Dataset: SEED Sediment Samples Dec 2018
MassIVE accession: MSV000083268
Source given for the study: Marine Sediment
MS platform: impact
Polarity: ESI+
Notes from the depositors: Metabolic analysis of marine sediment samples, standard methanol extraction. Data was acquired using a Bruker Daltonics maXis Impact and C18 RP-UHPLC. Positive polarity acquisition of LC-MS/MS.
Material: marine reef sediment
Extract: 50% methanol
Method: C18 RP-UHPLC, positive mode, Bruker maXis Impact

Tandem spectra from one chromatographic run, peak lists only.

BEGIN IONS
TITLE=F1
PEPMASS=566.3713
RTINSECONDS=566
566.3712 901
564.3780 48
362.9268 59
294.8630 73
252.8761 64
227.9544 57
226.9520 999
200.9502 57
158.9640 429
90.9761 241
END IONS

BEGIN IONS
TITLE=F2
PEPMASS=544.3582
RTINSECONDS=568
544.3600 999
320.8647 62
294.8643 77
252.8758 135
226.8787 113
216.9199 133
200.9536 222
184.8854 94
158.9631 149
90.9766 88
END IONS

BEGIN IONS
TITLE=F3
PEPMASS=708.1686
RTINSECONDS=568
708.1710 750
368.8825 132
336.9298 176
320.8630 91
310.9279 190
232.9076 104
226.9495 280
200.9520 999
174.9536 185
158.9645 106
END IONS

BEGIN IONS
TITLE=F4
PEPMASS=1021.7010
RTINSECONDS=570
1021.6991 999
614.8384 45
352.9081 39
336.9235 49
226.9521 236
216.9238 60
200.9518 70
158.9635 92
140.0689 34
90.9778 41
END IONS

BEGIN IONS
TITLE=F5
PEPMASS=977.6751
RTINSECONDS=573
977.6769 999
504.8592 35
430.9124 80
362.9264 48
336.9300 28
227.2029 23
226.9520 167
216.9245 22
200.9569 40
158.9644 61
END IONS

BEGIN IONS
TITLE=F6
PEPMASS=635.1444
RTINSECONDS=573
635.1449 341
633.4222 87
633.1489 108
362.8525 163
311.2968 86
294.8602 92
283.2658 123
226.9510 999
226.8777 101
158.9631 449
END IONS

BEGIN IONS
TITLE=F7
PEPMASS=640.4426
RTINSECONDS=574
640.4453 999
638.6087 66
637.1409 63
311.2950 168
283.2636 243
226.9497 68
201.9567 61
200.9533 256
184.8888 66
158.9642 127
END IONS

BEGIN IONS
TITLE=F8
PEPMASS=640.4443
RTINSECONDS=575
640.4442 999
638.6051 65
637.1431 100
311.2924 170
283.2632 292
252.8770 75
226.9529 94
200.9534 507
174.9526 78
158.9641 128
END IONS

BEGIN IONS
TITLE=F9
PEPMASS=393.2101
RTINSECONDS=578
393.2076 999
158.9612 54
149.0239 49
90.9771 111
END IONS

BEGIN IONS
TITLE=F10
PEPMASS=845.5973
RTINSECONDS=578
845.5972 999
336.9288 5
228.2048 5
227.2009 9
226.9520 8
200.9513 8
END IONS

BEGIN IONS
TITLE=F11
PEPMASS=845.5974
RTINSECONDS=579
845.5974 999
228.2061 7
227.1995 11
226.9515 8
200.9532 10
90.9762 6
END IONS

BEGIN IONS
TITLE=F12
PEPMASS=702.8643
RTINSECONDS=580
362.9274 172
362.8517 122
294.9370 75
294.8676 43
227.9568 67
226.9523 999
200.9508 119
158.9642 305
90.9763 77
END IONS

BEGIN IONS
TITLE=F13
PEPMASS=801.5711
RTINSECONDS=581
801.5704 999
226.9502 10
END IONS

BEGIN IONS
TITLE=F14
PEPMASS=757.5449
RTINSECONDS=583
757.5443 999
226.9515 11
END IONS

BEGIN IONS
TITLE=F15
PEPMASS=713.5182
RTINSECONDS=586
713.5185 999
END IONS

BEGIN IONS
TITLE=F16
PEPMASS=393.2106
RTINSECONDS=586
393.2104 999
323.2578 52
184.8875 50
158.9638 43
134.0974 53
90.9765 97
END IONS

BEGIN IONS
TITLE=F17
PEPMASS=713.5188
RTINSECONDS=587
713.5186 999
END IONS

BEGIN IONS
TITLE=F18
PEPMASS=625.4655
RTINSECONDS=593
625.4654 999
623.0311 89
622.0284 403
540.0073 45
477.9888 22
226.9533 18
END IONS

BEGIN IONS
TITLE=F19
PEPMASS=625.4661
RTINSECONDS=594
625.4648 571
623.0312 239
622.0289 999
540.0061 108
475.9924 42
226.9513 72
END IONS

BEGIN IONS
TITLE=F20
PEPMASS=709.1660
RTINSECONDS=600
709.1688 999
707.4672 93
707.1675 222
336.9262 277
226.9530 365
216.9222 79
200.9527 720
158.9655 105
90.9755 66
64.9793 74
END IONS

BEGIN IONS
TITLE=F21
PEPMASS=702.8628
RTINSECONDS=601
430.9124 46
362.9269 151
294.9384 60
226.9512 999
200.9520 144
158.9644 231
90.9773 68
END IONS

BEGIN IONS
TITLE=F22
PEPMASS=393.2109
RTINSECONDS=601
393.2109 999
391.1961 38
226.9486 66
158.9637 123
90.9764 113
END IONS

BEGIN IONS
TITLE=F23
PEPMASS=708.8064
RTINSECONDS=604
707.1725 365
378.9160 87
368.8892 111
336.9266 274
310.9303 99
226.9508 453
216.9224 116
200.9526 999
158.9617 152
90.9784 111
END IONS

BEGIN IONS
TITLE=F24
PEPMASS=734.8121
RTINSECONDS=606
394.8830 79
362.9256 68
336.9170 48
326.8991 80
294.9391 80
226.9518 999
216.9246 94
200.9526 395
158.9643 324
90.9766 103
END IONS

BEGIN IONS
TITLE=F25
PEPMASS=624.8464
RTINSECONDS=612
623.0341 141
622.0286 999
540.0077 129
477.9898 52
393.9727 42
226.9516 82
216.9227 71
158.9634 70
END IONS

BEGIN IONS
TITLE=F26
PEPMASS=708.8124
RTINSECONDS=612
707.1771 186
404.9188 89
368.8862 123
336.9256 253
310.9246 71
242.9398 56
226.9490 223
200.9516 999
174.9537 125
158.9666 105
END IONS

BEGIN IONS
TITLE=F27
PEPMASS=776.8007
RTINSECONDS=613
404.9093 227
368.8839 192
336.9293 337
310.9290 199
226.9512 513
218.9203 135
216.9214 299
200.9519 999
158.9643 322
90.9762 223
END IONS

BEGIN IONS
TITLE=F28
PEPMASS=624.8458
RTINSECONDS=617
623.0327 172
622.0295 999
540.0057 120
477.9901 57
226.9517 123
216.9228 71
158.9637 49
END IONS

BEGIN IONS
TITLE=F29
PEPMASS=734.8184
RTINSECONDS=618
462.8669 69
362.9289 153
326.8969 121
294.9396 76
227.9564 83
226.9516 999
216.9212 94
200.9530 280
158.9626 295
90.9770 199
END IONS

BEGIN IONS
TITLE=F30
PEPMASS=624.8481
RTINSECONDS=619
623.0333 160
622.0286 999
540.0067 86
226.9525 128
216.9221 74
158.9637 59
END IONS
